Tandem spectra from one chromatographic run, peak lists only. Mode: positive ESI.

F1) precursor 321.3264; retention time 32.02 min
303.228(100)
265.186(16)
285.273(13)
125.153(11)
261.191(9)
123.162(8)
177.168(8)
195.099(7)
225.227(7)
137.124(7)
237.281(7)
193.198(6)
247.268(6)
151.072(6)
163.188(6)
108.987(5)
139.172(5)
179.215(5)
221.281(5)
211.184(4)
239.297(4)
121.132(4)
135.155(4)
111.143(4)
181.230(4)
279.209(4)
251.291(3)
207.187(3)

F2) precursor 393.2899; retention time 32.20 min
375.371(100)
281.151(72)
280.165(56)
148.986(54)
335.418(51)
150.071(46)
113.072(28)
151.071(27)
376.284(21)
114.098(18)
262.118(17)
351.383(15)
279.209(14)
263.204(13)
168.035(10)
167.070(10)
361.337(9)
261.135(9)
333.215(8)
323.219(7)
123.062(7)
136.016(6)
137.118(6)
347.397(5)
239.241(5)
155.055(5)
337.386(5)
165.214(5)

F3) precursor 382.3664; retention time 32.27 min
364.363(100)
365.335(37)
323.269(36)
355.271(21)
340.392(15)
322.291(10)
336.335(10)
347.293(9)
324.317(8)
254.959(5)
280.310(4)
309.281(4)
256.323(3)
326.312(3)
295.123(3)
130.070(3)
284.250(3)
235.239(3)
325.403(3)
249.897(3)
366.236(3)
252.267(2)
179.156(2)
312.332(2)
321.375(2)

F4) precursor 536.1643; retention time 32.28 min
299.062(100)
281.051(56)
149.045(49)
415.037(45)
344.977(21)
359.029(16)
167.056(15)
221.084(10)
223.064(9)
341.018(8)
239.095(6)
104.107(5)
326.966(4)
225.043(4)
503.108(3)
355.069(2)

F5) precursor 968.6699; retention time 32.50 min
227.171(100)
951.755(19)
594.215(11)
487.432(3)
359.250(3)
531.476(3)
595.312(2)
950.381(2)

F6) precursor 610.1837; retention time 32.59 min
355.071(100)
285.010(28)
221.085(24)
299.062(21)
149.045(16)
239.095(16)
281.052(12)
400.986(10)
415.037(9)
418.996(8)
167.056(5)
344.977(5)
266.999(3)
225.043(2)
489.057(2)

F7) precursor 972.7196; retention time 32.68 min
227.183(100)
955.780(12)
359.268(10)
271.195(5)
228.198(5)
954.893(3)
729.665(2)

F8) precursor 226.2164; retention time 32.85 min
167.131(100)
166.157(46)
208.220(33)
150.143(26)
168.163(14)
184.223(8)
123.029(7)
180.224(7)
155.183(6)
128.115(6)
154.157(5)
182.993(4)
142.983(4)
122.136(4)
207.119(4)
169.191(4)
197.017(3)
193.124(2)
137.164(2)
144.163(2)

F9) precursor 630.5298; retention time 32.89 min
518.439(100)
476.427(12)
475.430(8)
612.572(4)
519.365(3)
615.628(3)
363.288(3)

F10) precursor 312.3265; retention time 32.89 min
312.327(100)
312.361(22)
311.316(12)
312.255(1)
312.239(1)
312.222(1)
312.205(1)
312.153(1)

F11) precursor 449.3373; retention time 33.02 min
431.465(100)
389.419(26)
391.324(14)
413.472(9)
432.430(8)
433.241(6)
123.079(6)
393.293(6)
376.409(5)
403.396(4)
405.119(4)
359.341(4)
417.404(4)
349.298(4)
323.222(4)
361.300(4)
421.501(3)
374.659(3)
321.293(3)
307.292(3)
207.209(3)
407.464(2)
277.253(2)
379.312(2)
414.405(2)
353.409(2)
365.104(2)
295.303(2)

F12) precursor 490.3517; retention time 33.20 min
473.363(100)
455.345(29)
329.221(13)
454.348(8)
474.042(6)
434.356(6)
324.400(5)
151.113(5)
406.341(4)
273.096(3)
432.479(3)
405.317(3)
429.752(3)
481.823(2)

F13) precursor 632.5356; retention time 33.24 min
520.509(100)
519.536(50)
477.487(14)
478.498(8)
518.566(6)
476.487(4)
617.624(3)
614.506(3)
364.316(2)
615.456(2)

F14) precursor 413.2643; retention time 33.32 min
395.396(100)
301.181(92)
394.464(25)
273.292(24)
357.372(21)
302.192(18)
255.259(17)
269.301(16)
396.430(14)
377.337(12)
353.412(12)
355.325(11)
329.319(8)
295.284(7)
287.357(7)
171.165(7)
313.259(6)
129.052(6)
339.391(5)
356.374(5)
281.189(5)
352.747(5)
189.197(5)
325.279(5)
371.379(5)
369.358(5)
223.162(4)
239.235(4)

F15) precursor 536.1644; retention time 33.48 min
299.062(100)
281.052(57)
149.045(49)
415.037(43)
344.977(22)
167.056(16)
359.029(15)
223.064(10)
221.085(10)
341.018(8)
239.095(7)
326.966(4)
225.043(3)
503.106(3)

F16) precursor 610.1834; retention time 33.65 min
355.071(100)
285.010(28)
221.085(24)
299.062(22)
239.095(17)
149.045(16)
281.052(13)
400.985(11)
415.037(11)
418.996(8)
167.056(5)
344.977(5)
266.999(3)
225.043(2)

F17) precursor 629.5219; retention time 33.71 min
517.471(100)
431.385(18)
543.521(17)
518.471(16)
475.435(9)
487.452(8)
461.478(6)
364.281(4)
476.465(3)
611.594(3)
599.683(2)
612.507(2)

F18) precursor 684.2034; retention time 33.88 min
359.029(100)
355.070(49)
341.018(44)
221.084(28)
225.043(28)
149.045(26)
429.089(25)
285.010(21)
239.095(20)
299.062(16)
281.052(11)
400.984(10)
167.056(9)
418.995(7)
475.003(6)
223.064(6)
133.086(5)
552.608(4)
266.998(2)
324.987(2)

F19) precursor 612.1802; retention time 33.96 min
357.068(100)
355.071(65)
356.071(41)
221.085(27)
285.010(24)
149.045(24)
287.007(22)
299.062(20)
239.095(18)
301.059(16)
402.983(13)
223.081(12)
417.036(11)
281.051(11)
420.994(10)
286.010(10)
283.049(9)
300.063(9)
241.092(8)
222.085(8)
167.056(7)
240.096(6)
346.974(5)
344.976(4)
400.983(4)
415.036(4)
282.052(3)
416.038(3)

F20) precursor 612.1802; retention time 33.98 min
357.102(100)
355.113(62)
356.118(45)
579.294(12)
595.355(12)
594.587(11)
373.210(6)
283.118(5)
281.125(5)
371.115(4)
282.106(3)
597.667(3)
554.496(3)
593.515(3)
556.538(2)
372.286(2)
221.134(2)
358.014(2)
223.120(2)

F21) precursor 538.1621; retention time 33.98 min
301.059(100)
417.035(100)
299.062(89)
149.045(71)
283.049(55)
104.107(51)
281.052(45)
300.063(41)
282.052(23)
361.027(22)
167.056(20)
346.975(20)
505.107(19)
151.042(19)
416.038(17)
415.037(15)
223.065(14)
343.016(11)
221.084(10)
359.030(8)
150.044(6)
225.059(6)
344.974(6)
360.030(6)
239.095(6)
345.977(5)
241.092(5)
184.074(5)

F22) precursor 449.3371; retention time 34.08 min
431.375(100)
389.377(26)
432.306(14)
391.331(10)
413.403(9)
433.140(8)
123.111(7)
417.431(6)
421.489(5)
407.163(4)
373.451(4)
392.275(4)
333.396(4)
387.421(4)
375.383(4)
179.079(4)
393.214(4)
108.971(3)
403.307(3)
365.444(3)
404.325(3)
388.663(3)
291.243(3)
191.214(3)
361.346(3)
293.218(3)
229.050(3)
323.309(3)

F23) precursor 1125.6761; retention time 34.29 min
1107.990(100)
1003.840(54)
1065.847(52)
1006.622(49)
931.958(46)
671.276(45)
1040.931(40)
821.564(33)
886.870(32)
1081.358(32)
1067.967(30)
1107.260(29)
1108.812(28)
718.994(28)
553.225(26)
1075.753(26)
749.717(24)
868.272(23)
911.659(22)
653.570(22)
604.302(22)
1084.710(22)
794.425(21)
781.703(21)
777.653(21)
826.858(19)
817.279(18)
779.700(18)

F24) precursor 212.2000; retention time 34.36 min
152.182(100)
194.154(84)
72.089(68)
153.195(59)
195.238(53)
141.152(42)
154.159(35)
170.072(26)
176.194(24)
136.059(22)
169.051(20)
177.134(17)
100.118(15)
124.117(14)
127.117(13)
179.215(12)
178.187(12)
188.795(12)
166.154(11)
142.145(9)
126.032(8)
155.159(8)
112.104(8)
184.115(7)
167.171(6)
99.037(6)
98.107(5)
106.078(5)

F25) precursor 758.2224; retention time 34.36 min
184.074(100)
299.062(56)
359.029(36)
415.037(31)
281.052(29)
355.070(29)
149.045(23)
221.084(18)
429.089(17)
341.018(16)
239.095(13)
225.043(13)
167.056(8)
503.107(7)
344.977(5)
285.010(4)
295.105(3)
475.005(3)

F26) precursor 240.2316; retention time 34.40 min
181.210(100)
100.087(33)
222.224(23)
164.201(14)
223.249(9)
180.150(9)
198.155(8)
141.174(7)
194.191(5)
199.031(3)
142.106(3)
206.211(3)
169.164(2)
204.202(2)
195.142(2)

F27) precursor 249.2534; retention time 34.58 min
118.133(100)
231.207(39)
207.197(11)
191.186(10)
176.184(6)
163.205(6)
203.224(6)
213.251(5)
127.158(4)
175.165(3)
171.171(3)
231.987(3)
221.215(3)
235.264(3)
179.810(2)
165.203(2)
205.122(2)
207.906(2)

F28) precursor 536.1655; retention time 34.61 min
299.062(100)
281.052(56)
149.045(47)
415.037(43)
344.977(20)
359.029(16)
167.056(15)
221.085(10)
223.064(10)
341.019(8)
239.095(7)
326.966(4)
225.043(3)
503.107(3)
355.071(2)
147.066(2)

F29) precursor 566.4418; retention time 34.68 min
548.355(100)
549.463(68)
369.453(46)
506.584(29)
511.387(22)
481.369(21)
507.507(19)
508.519(14)
530.443(12)
531.476(12)
522.291(10)
509.427(9)
449.446(8)
513.617(8)
492.665(7)
479.433(7)
489.585(6)
523.279(6)
296.342(5)
490.350(5)
435.445(5)
298.207(5)
387.413(5)
323.196(5)
505.487(5)
310.794(5)
327.309(4)
403.247(4)

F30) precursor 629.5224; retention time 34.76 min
629.523(100)
517.398(37)
431.337(19)
475.400(8)
543.462(8)
461.335(3)
487.399(3)
363.275(2)
614.499(2)
557.476(1)
500.407(1)
556.470(1)
555.463(1)
364.282(1)

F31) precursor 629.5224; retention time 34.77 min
517.418(100)
431.405(21)
543.512(15)
487.427(8)
475.468(6)
461.387(5)
518.172(4)
364.309(4)
599.570(2)

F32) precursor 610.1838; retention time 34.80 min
355.070(100)
285.010(27)
221.084(25)
299.062(23)
149.045(16)
239.095(16)
281.051(12)
400.985(11)
415.037(10)
418.996(7)
167.056(5)
344.977(5)
266.999(3)
225.043(2)
489.056(2)

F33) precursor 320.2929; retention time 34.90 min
302.214(100)
303.306(32)
285.224(31)
151.200(30)
109.076(30)
199.136(22)
152.139(19)
262.303(17)
235.120(15)
192.169(13)
276.245(12)
209.081(11)
160.206(11)
222.910(11)
167.098(11)
292.276(10)
175.156(9)
277.178(8)
217.976(8)
246.938(8)
226.840(7)
97.073(7)
211.110(7)
197.146(5)
102.116(5)
215.134(5)
204.132(5)
124.103(5)

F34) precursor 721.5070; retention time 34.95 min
184.073(100)
185.078(10)
651.834(7)
217.897(6)
601.915(6)
714.600(6)
424.952(5)
397.850(5)
191.144(5)
389.134(5)
619.046(5)

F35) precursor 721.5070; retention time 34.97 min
703.424(100)
571.578(94)
661.603(59)
663.534(43)
468.465(31)
704.465(30)
547.425(28)
685.329(27)
662.545(27)
604.955(25)
397.426(24)
689.657(23)
601.587(23)
423.383(23)
686.453(21)
635.898(20)
705.561(18)
675.244(17)
467.651(17)
573.413(17)
533.542(17)
623.646(16)
437.206(16)
519.389(16)
184.081(15)
465.413(15)
536.405(15)
415.292(15)

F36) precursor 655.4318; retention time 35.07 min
637.408(100)
638.588(61)
599.372(59)
595.453(45)
597.468(31)
611.434(16)
579.557(15)
543.456(15)
619.260(15)
570.446(14)
596.788(13)
483.471(12)
398.393(12)
621.202(12)
523.569(11)
371.310(10)
485.314(10)
525.424(10)
623.642(10)
507.171(10)
591.670(10)
580.657(9)
416.474(9)
505.261(9)
527.646(8)
529.575(8)
581.380(8)
609.682(7)

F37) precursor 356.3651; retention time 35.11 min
338.363(100)
339.270(49)
296.264(22)
267.988(10)
295.184(10)
300.275(9)
267.122(8)
297.258(7)
268.941(6)
282.334(6)
321.262(6)
298.205(5)
225.107(5)
340.054(4)
302.354(4)
320.258(4)
111.123(4)
293.322(4)
286.264(3)
272.151(3)
324.385(3)
311.301(3)
294.174(3)
269.864(3)
113.120(3)
104.084(3)
165.074(3)
212.244(3)

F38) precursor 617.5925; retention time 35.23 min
600.479(100)
599.538(99)
227.221(81)
255.192(80)
320.343(45)
559.434(38)
557.377(29)
532.352(19)
529.468(16)
487.661(12)
519.502(12)
587.275(12)
571.660(11)
331.280(11)
541.453(10)
496.060(10)
335.692(10)
377.034(10)
505.537(10)
574.259(10)
561.491(9)
517.032(9)
376.412(9)
590.619(9)
425.209(8)
534.170(8)
309.202(8)
445.431(7)

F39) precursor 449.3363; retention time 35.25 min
431.412(100)
389.389(10)
419.465(9)
391.472(8)
413.489(8)
123.092(7)
393.425(5)
403.406(5)
349.315(5)
361.304(5)
433.280(5)
165.132(4)
417.468(4)
375.392(4)
407.476(3)
305.174(3)
347.322(3)
405.427(3)
307.179(3)
421.448(3)
282.337(3)
275.285(2)
366.398(2)
195.062(2)
387.137(2)
247.311(2)

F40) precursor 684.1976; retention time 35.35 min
359.029(100)
429.089(91)
355.070(85)
341.018(47)
221.084(35)
225.043(26)
239.095(23)
149.045(21)
299.062(18)
285.010(12)
281.051(10)
295.104(9)
475.003(8)
167.056(8)
400.985(8)
418.997(6)
223.063(6)
489.056(5)
552.608(3)
415.037(3)
133.086(3)

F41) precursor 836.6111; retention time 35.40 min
227.204(100)
819.711(22)
651.733(11)
819.018(6)
749.708(6)
487.343(5)
777.728(2)

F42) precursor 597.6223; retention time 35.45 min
579.432(100)
580.544(39)
298.341(30)
489.448(23)
505.355(22)
487.394(18)
251.144(14)
255.302(11)
227.249(10)
341.138(9)
475.476(7)
537.385(7)
383.258(5)
541.506(4)
365.311(4)
535.502(4)
201.069(3)
539.425(3)
357.413(3)
267.218(3)
553.242(2)
335.298(2)
256.280(2)
215.079(2)
509.314(2)
555.436(2)
248.998(2)

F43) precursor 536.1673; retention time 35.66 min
299.062(100)
281.051(56)
149.045(49)
415.037(44)
344.977(22)
359.029(16)
167.056(16)
221.085(10)
223.064(9)
341.018(8)
239.095(7)
326.966(5)
225.043(4)
503.107(3)
147.066(2)
355.070(2)

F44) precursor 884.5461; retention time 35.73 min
171.138(100)
283.263(98)
227.201(64)
797.502(15)
184.074(5)
255.232(4)
223.971(3)
302.164(3)
621.585(3)
783.769(3)

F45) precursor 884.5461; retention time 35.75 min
283.275(100)
866.774(38)
797.672(35)
227.254(25)
800.208(15)
867.739(14)
799.302(11)
624.657(10)
853.044(10)
848.926(10)
536.752(8)
841.472(8)
403.435(7)
827.983(7)
587.521(7)
840.407(6)
389.245(6)
824.911(6)
826.628(6)
864.471(6)
415.416(5)
678.594(5)
796.826(5)
798.555(5)
607.680(5)
666.539(5)
637.473(5)
767.965(5)

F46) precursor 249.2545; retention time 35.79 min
132.078(100)
118.067(23)
231.118(11)

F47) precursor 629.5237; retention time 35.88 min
629.522(100)
517.398(41)
431.337(26)
475.399(12)
543.462(9)
487.399(4)
363.275(3)
461.334(3)
614.498(2)
557.479(2)
500.411(1)
388.283(1)
364.281(1)
140.107(1)
556.472(1)
444.345(1)

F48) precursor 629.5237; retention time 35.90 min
517.457(100)
431.389(17)
543.518(12)
487.480(8)
611.534(6)
475.533(5)
461.354(5)
612.588(4)
364.323(2)
573.565(2)
518.355(2)
599.640(2)

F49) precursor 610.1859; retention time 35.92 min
356.071(100)
355.071(71)
221.084(28)
285.010(27)
286.010(22)
149.045(20)
299.062(18)
239.095(18)
300.063(16)
222.085(13)
416.037(12)
281.051(12)
401.986(11)
240.095(9)
282.052(8)
419.997(8)
167.056(7)
400.985(7)
418.995(5)
415.037(5)
344.978(4)
345.977(4)
150.044(4)
267.000(3)
490.055(3)
225.042(2)

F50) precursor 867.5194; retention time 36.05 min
385.329(100)
849.766(88)
782.693(58)
695.568(29)
793.513(16)
850.549(14)
483.365(12)
780.531(11)
832.345(10)
682.894(10)
719.112(10)
809.832(10)
283.085(9)
775.629(9)
583.337(8)
833.797(8)
769.720(8)
794.596(7)
227.100(7)
822.629(7)
403.352(7)
765.417(6)
807.792(6)
786.555(6)
729.604(6)
814.616(6)
509.340(6)
581.453(6)

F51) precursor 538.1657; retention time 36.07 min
417.035(100)
301.059(99)
299.062(93)
149.045(71)
281.051(55)
283.049(52)
300.063(42)
282.052(25)
361.026(24)
505.107(23)
167.056(21)
151.042(19)
346.974(18)
416.038(17)
415.037(15)
223.064(14)
221.085(11)
343.016(10)
359.029(9)
104.107(8)
150.044(8)
239.095(7)
344.977(6)
225.060(6)
360.029(6)
341.018(6)
345.978(5)
169.052(5)

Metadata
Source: Homo sapiens
MS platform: LTQ Orbitrap Velos
Method: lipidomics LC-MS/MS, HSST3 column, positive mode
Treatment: mock infection (control)
Material: primary lung fibroblasts
Time: 24 h
Title: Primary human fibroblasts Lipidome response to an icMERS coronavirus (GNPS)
